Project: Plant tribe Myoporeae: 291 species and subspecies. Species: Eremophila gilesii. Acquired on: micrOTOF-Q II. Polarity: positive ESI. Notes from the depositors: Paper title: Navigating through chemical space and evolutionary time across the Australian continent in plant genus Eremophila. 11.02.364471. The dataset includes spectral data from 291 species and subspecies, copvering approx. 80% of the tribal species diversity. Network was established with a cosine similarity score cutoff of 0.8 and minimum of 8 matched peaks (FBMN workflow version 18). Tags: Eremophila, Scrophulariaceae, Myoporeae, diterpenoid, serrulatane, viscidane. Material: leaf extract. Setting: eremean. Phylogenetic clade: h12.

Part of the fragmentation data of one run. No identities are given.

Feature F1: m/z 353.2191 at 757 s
strong (>30%): 109.101 135.081 107.086 137.097 95.085 163.077 81.069 121.102 93.070 119.085 123.116 133.101 165.090 135.116 137.129 173.135 145.100 153.089 147.117 79.054 109.064 149.132

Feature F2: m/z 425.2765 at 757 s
strong (>30%): 301.217 319.228 255.208 231.138 147.117 173.131 107.086
medium (5-30%): 199.147 81.070 109.103 283.209 121.104 273.226 161.131 219.136 245.157 95.086 145.101 135.116 159.119 133.101 149.133

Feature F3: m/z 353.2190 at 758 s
strong (>30%): 107.085 121.101 135.080 137.097 81.070 109.101 93.070 133.103 119.085 105.070 95.086 147.116 163.075 165.090 123.117 153.089 135.114 159.116 165.123 173.132 149.133 79.054

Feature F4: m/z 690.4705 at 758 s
strong (>30%): 337.236 353.232 319.228
medium (5-30%): 339.251 338.236 354.245 301.216 320.227 335.230 355.244
weak (<5%): 317.207 165.089 303.235 199.088 340.258 321.247 323.262 341.284 235.161 299.201 195.103 336.227

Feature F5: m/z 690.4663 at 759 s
strong (>30%): 337.235 353.232 319.226 339.254
medium (5-30%): 338.240 354.237 335.220 320.229 317.207 301.214 303.230 340.258
weak (<5%): 355.247 165.090 321.245 302.224 273.231 283.206 173.130 299.202 199.103 163.069

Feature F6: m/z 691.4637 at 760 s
strong (>30%): 339.252 337.238 353.233 319.229
medium (5-30%): 340.254 338.236 354.243 303.229 320.226 301.214 321.244 335.222 323.248 355.245 305.243 317.210 139.109 336.219
weak (<5%): 322.246 302.213 341.263 273.216

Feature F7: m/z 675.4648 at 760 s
strong (>30%): 339.251
medium (5-30%): 340.254 321.237 319.223
weak (<5%): 303.229 337.234

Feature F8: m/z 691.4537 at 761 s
strong (>30%): 339.253 353.231 337.238
medium (5-30%): 319.227 340.256 338.237 321.244 354.244 301.211 317.209 335.226 320.227 355.244
weak (<5%): 305.245 303.238 163.077 335.286 323.258 341.264 601.373 322.246 306.243

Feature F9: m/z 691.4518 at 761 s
strong (>30%): 339.253 353.232
medium (5-30%): 337.237 340.255 319.226 354.235 303.236 321.242 338.236 335.229 317.211 301.211 320.232 355.245
weak (<5%): 673.441 341.269 323.249 287.238 305.246 302.227 305.283 306.256

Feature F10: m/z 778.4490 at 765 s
strong (>30%): 363.216 381.223 364.216
medium (5-30%): 345.197 398.262 382.233 331.183 346.207
weak (<5%): 365.227 319.235 267.982 353.243 740.427 163.084

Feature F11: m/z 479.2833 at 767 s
strong (>30%): 109.065 317.209 81.072
medium (5-30%): 335.230 299.206 95.088 110.069 123.114 263.184 318.211 135.117 127.078 271.199 353.240 109.100 93.073 159.117 257.143 259.170 149.129 253.195 79.062

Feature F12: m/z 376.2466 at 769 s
strong (>30%): 302.184 293.187 292.202 209.131
medium (5-30%): 303.189 275.181 358.248 294.191 208.158 218.132 274.175 317.778 219.116 304.246 210.126
weak (<5%): 55.018 285.172 161.106 260.142 107.085 126.051 162.043

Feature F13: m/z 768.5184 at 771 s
strong (>30%): 376.260 393.286
medium (5-30%): 377.269 394.292
weak (<5%): 394.384 319.223 378.266 718.464 428.237 751.476 395.268 353.247 163.080 326.280 335.236 209.142

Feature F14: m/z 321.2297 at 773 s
strong (>30%): 109.101 95.087 121.100 81.068 123.118 107.086 135.115 105.071 133.101 149.132 119.086 93.071 147.118 161.132 145.099 159.115
medium (5-30%): 303.233 175.146 163.149 69.070 67.054 137.129

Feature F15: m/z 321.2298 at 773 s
strong (>30%): 95.085 107.086 81.070 109.101 121.101 123.118 93.070 135.118 303.232 149.134 133.103 159.117 161.136 69.071
medium (5-30%): 105.070 67.055 163.151 147.117 83.086 119.087 79.055 131.084

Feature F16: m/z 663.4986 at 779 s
strong (>30%): 339.254 325.274
medium (5-30%): 340.258 326.278 321.246 307.256 303.236
weak (<5%): 289.243 340.327 305.258 327.285 235.136 163.155 482.866 308.258 322.240 207.193 341.269 95.129

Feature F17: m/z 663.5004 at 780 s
strong (>30%): 339.253 325.274
medium (5-30%): 340.253 326.276 321.241 303.227
weak (<5%): 289.254 307.262 341.259

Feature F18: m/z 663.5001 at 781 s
strong (>30%): 339.253 325.272
medium (5-30%): 340.254 326.276 321.244 303.231
weak (<5%): 307.264 289.250 341.258

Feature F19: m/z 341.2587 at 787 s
strong (>30%): 121.101 109.101 95.085 107.086 93.069 135.117 81.070 139.111 123.118 137.098 119.085 149.134 105.070 83.085
medium (5-30%): 123.078 133.105 159.114 149.095 127.111 147.117 137.133 161.132

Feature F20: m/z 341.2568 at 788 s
strong (>30%): 121.101 95.085 109.101 139.112 137.097 107.086 123.116 93.070 135.118 149.131 67.054 149.097 147.116 167.105 119.087
medium (5-30%): 159.116 145.101 127.112 81.071 161.132 83.085 133.102

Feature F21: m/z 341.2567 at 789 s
strong (>30%): 121.101 109.100 95.085 137.096 139.112 93.070 107.085 123.115 135.116 149.094 167.107 81.069 127.112 147.117 119.085
medium (5-30%): 149.132 133.100 69.069 161.132 123.081 97.100 105.071

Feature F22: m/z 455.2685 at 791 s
strong (>30%): 319.227 301.217
medium (5-30%): 119.086 149.131 95.086 147.115 121.103 255.214 123.077 159.118 107.086 320.227 109.105 105.070 145.099 133.097 173.133 193.124 256.210 287.196 123.118 161.134

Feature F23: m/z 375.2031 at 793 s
strong (>30%): 95.049 83.049 201.127
medium (5-30%): 315.195 67.053 175.147 209.133 191.142 302.186 202.129 95.081 121.104 119.086 113.096 173.132 159.116 133.101 241.194 233.147 219.134 149.094 174.129

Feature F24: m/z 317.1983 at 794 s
strong (>30%): 151.076 95.086 107.086 81.068 105.070 93.069 69.070 119.086 121.099 109.100
medium (5-30%): 179.104 165.095 133.103 67.053 111.044 135.117 177.090 161.136 109.063 123.116 91.053 131.085

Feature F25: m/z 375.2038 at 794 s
strong (>30%): 95.049 83.050 201.127 315.196
medium (5-30%): 191.143 67.054 119.086 297.188 173.131 175.147 95.088 177.137 219.138 293.179 199.112 233.153 175.108 96.049 133.101 192.146 123.042 189.128

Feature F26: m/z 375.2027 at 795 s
strong (>30%): 95.050 83.048 201.126 315.194
medium (5-30%): 67.053 191.140 297.182 133.100 202.130 159.121 175.149 119.085 192.145 121.100 219.147 241.190 107.084 233.153 302.188 173.133 229.123 177.127

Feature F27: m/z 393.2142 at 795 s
strong (>30%): 191.141 219.139 297.172 376.259 95.049 201.126 133.102 175.148 119.084
medium (5-30%): 220.140 83.049 251.162 192.148 255.159 209.158 123.118 173.131 67.052 203.139 377.260 113.098 315.203

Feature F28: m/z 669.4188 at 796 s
strong (>30%): 317.211
medium (5-30%): 335.222 318.214 299.202 336.225 273.222
weak (<5%): 300.202 319.217 255.214 274.221

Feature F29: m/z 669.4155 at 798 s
strong (>30%): 317.210
medium (5-30%): 335.222 318.216 299.199 273.223 336.223
weak (<5%): 274.227 319.217 271.209 255.206

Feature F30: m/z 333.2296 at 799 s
strong (>30%): 95.085 107.085 151.076 93.070 317.209 119.085 81.070 109.101 105.070 121.102 147.118 69.069 161.132 133.102 135.117 149.130 299.200 79.054 145.101 159.115 91.055 123.118

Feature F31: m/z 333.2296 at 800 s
strong (>30%): 151.074 95.086 107.086 81.069 109.100 93.070 121.101 119.087 317.212 161.133 133.101 165.092 105.070 149.132 69.069 135.116 147.116 97.064
medium (5-30%): 299.199 123.117 131.085 159.117

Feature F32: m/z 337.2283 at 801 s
strong (>30%): 107.085 109.101 95.087 121.101 123.117 81.071 161.132 147.116 119.085 93.071 135.116 105.071 133.103 69.070 151.075 149.132 145.099 83.084 173.131 159.117
medium (5-30%): 175.148 317.210

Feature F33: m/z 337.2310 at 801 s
strong (>30%): 95.086 81.070 121.100 109.103 107.085 147.117 133.100 123.117 93.069 83.086 173.131 135.117 149.130 119.085 145.101 69.069 151.075 105.073 159.116 67.054 161.134 79.054

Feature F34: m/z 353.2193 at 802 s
strong (>30%): 107.085 135.081 95.085 133.101 109.101 121.100 81.069 163.076 147.114 123.116 317.211 105.069 93.070 119.085 79.054 135.117 153.089
medium (5-30%): 91.055 195.103 253.194 117.069 159.114

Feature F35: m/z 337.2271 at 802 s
strong (>30%): 95.085 81.071 109.100 107.086 93.069 123.117 147.116 121.103 149.132 119.084 133.101 161.132 159.118 105.070 145.101 303.230 135.117
medium (5-30%): 97.066 91.054 175.147 151.076 285.226

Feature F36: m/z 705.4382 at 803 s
strong (>30%): 353.232
medium (5-30%): 354.234 337.233 335.221 319.223 317.218
weak (<5%): 351.223 339.244 289.219 321.219 299.200 355.249 183.127 653.426 305.241 367.202 167.109 199.097 671.448 443.248 369.231 301.224

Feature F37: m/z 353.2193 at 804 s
strong (>30%): 135.081 107.086 109.101 95.085 163.075 121.101 123.115 133.101 81.069 153.092 93.070 119.085 105.069 147.115
medium (5-30%): 79.054 137.132 145.100 195.103 117.070 123.080 149.131 131.085

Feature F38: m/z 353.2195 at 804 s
strong (>30%): 107.086 135.081 163.076 109.101 123.117 121.102 95.086 133.100 81.070 153.092 93.070 105.070 119.086 195.102 147.117 137.133 79.054
medium (5-30%): 135.114 299.200 131.086 159.117 123.081

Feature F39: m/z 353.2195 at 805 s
strong (>30%): 107.085 135.081 163.075 109.101 123.116 95.086 121.100 133.101 81.070 153.092 119.085 93.070 147.117 135.112 105.070 79.054
medium (5-30%): 173.133 131.086 159.117 137.132 145.101 195.104

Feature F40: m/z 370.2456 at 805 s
strong (>30%): 163.075 317.212 123.116 335.223 109.100 107.085 153.093 135.083 195.101 95.086 181.087 299.203 133.101 137.132 81.072 199.100 353.229 253.190 289.215
medium (5-30%): 179.107 173.132 135.111

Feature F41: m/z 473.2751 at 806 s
strong (>30%): 301.216 319.225 95.086 121.101 302.219
medium (5-30%): 273.221 109.101 147.116 255.208 161.133 283.201 107.085 185.131 231.136 320.230 81.071 159.114 93.070 133.101 245.157 199.148 123.119

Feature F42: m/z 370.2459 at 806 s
strong (>30%): 163.075 317.211 135.081 299.198 153.090 335.221 109.101 107.085 123.116 95.085 81.069 195.102 121.101
medium (5-30%): 133.100 181.087 353.231 165.126 289.214 119.088 137.133 139.110 145.102

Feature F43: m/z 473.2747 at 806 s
strong (>30%): 301.217 319.227 95.085
medium (5-30%): 255.209 107.085 302.220 283.206 123.114 109.101 199.145 320.232 273.216 147.116 93.070 121.101 119.083 133.099 81.069 145.102 231.136 91.053 161.134

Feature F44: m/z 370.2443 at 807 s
strong (>30%): 163.077 317.212 135.079 153.091 123.117 107.086 109.100 121.102 335.220 95.086 299.202 195.099
medium (5-30%): 147.119 353.226 137.134 199.097 181.085 117.070 133.103 119.085 137.097 93.070

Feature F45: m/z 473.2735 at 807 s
strong (>30%): 301.215 319.229 109.099 147.117 273.221 255.213
medium (5-30%): 81.069 107.087 302.217 245.151 283.203 213.161 199.150 123.117 119.086 95.087 121.101 161.133 149.132 187.145 91.055 231.138

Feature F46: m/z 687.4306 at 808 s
strong (>30%): 353.232 335.224
medium (5-30%): 317.216 354.236 336.228 337.234 355.245 261.169 299.205 318.274 671.427 319.227 333.212 339.266 318.215 123.122 301.226 337.281 69.064 355.301 654.420 270.183

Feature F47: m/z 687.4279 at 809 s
strong (>30%): 353.234 335.220 354.236
medium (5-30%): 336.227 317.211 337.236 317.250 289.209 319.228 199.100 339.243 321.238 669.406 273.238 653.500
weak (<5%): 271.193 303.236 191.099 137.137 355.235 286.260 347.086

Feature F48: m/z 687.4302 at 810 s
strong (>30%): 353.230 335.223 354.234
medium (5-30%): 317.210 337.234 355.243 123.118 336.223 321.257 319.229
weak (<5%): 339.249 671.416 301.211 290.219 318.214 315.188 199.085 135.112 127.107 289.220 338.231 305.219

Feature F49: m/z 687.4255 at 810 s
strong (>30%): 353.233
medium (5-30%): 335.234 354.238 317.208 319.228 337.232 336.229 299.219 318.216 321.228
weak (<5%): 255.210 355.241 301.221 259.161 211.095 257.276 171.142 297.186 199.102 145.111 175.151 339.249

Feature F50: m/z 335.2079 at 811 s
strong (>30%): 107.085 119.087 95.086 133.101 109.101 105.070 91.053 135.118 147.116 93.070 145.102 81.070 121.102 159.117 149.133 131.087 123.115 173.130 79.053 117.069
medium (5-30%): 161.131 67.053

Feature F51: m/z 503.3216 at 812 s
strong (>30%): 467.313 485.325 468.312
medium (5-30%): 486.323 421.315 257.193 422.313 449.304 439.310 233.147
weak (<5%): 449.359 235.161 201.121 333.183 469.322 485.524 469.383 423.312 191.136 249.228 385.262 403.249

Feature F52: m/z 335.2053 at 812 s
strong (>30%): 119.085 95.086 107.086 145.103 109.100 147.118 81.070 121.100 135.116 133.101 105.072 173.132 93.069 159.116 131.086 161.132 91.054 123.116 197.134 79.054
medium (5-30%): 175.148 149.134

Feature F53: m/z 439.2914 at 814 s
strong (>30%): 301.215 319.230 95.085 255.211 109.101 147.118 159.115 93.071 81.070
medium (5-30%): 231.138 135.118 133.099 199.149 283.206 245.156 121.099 123.113 161.134 273.222 149.132 173.130 163.148

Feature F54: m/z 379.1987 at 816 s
strong (>30%): 283.168 107.086 311.163 81.069 105.070 109.101 161.133 135.117 95.085 131.087 241.120 145.101 121.103 265.157 175.072 123.117 119.084 93.071 301.186 121.065 237.164 189.092

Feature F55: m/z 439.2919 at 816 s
strong (>30%): 301.217 319.225 273.218 95.086 255.210 121.100 123.116
medium (5-30%): 302.222 107.085 283.208 147.117 245.154 109.102 185.132 69.069 81.069 161.132 199.148 133.102 145.101 320.231 163.147

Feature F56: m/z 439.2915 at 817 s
strong (>30%): 301.215 319.226 109.102 255.209
medium (5-30%): 283.203 147.117 95.085 107.087 123.117 121.100 273.221 302.223 93.069 161.131 199.147 245.155 135.118 231.135 81.070 133.100 149.129 173.134

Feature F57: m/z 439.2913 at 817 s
strong (>30%): 301.216 319.224 255.210 95.085 109.101 147.117 107.085
medium (5-30%): 133.101 273.220 283.204 135.118 161.133 302.220 121.101 159.115 93.069 245.151 81.069 119.084 231.136 187.145 199.147

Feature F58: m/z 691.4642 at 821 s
strong (>30%): 337.240
medium (5-30%): 319.231 338.243 355.247 335.220 339.262 323.261 353.221 139.109 303.230 321.239 336.239 301.218 305.241 95.086 304.228 655.432 320.231 189.096 689.540 135.112 657.643

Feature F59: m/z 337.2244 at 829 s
strong (>30%): 107.085 121.101 81.070 109.101 95.085 147.115 161.133 135.117 133.102 93.070 175.148 175.112 119.086 149.132 137.097 123.118 105.072 145.102 287.200 241.195 199.148 91.056

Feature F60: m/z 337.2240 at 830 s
strong (>30%): 107.086 81.070 121.103 287.199 133.101 109.101 95.086 119.085 137.096 93.071 147.117 123.116 175.113 161.137 145.101 69.070 185.130 105.069 175.143 135.117 149.135 159.115

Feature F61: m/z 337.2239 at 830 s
strong (>30%): 287.199 107.085 119.084 95.086 147.116 121.101 133.102 109.102 81.071 159.115 93.070 145.102 175.110 137.098 175.144 135.117 185.132 241.195 123.117 125.094 105.071 161.131

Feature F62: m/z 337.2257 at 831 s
strong (>30%): 287.201 107.084 81.071 137.094 121.099 147.118 119.085 175.112 95.086 185.131 135.117 133.101 123.116 159.116 161.133 241.195 145.101 173.132 69.070 175.143 149.132 203.143

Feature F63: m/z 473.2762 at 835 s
strong (>30%): 319.228 301.216 273.219
medium (5-30%): 107.088 302.221 255.211 159.114 149.127 213.162 133.101 161.137 95.085 320.229 109.101 265.191 283.208 173.132 123.119 163.152 147.118 119.087 199.148
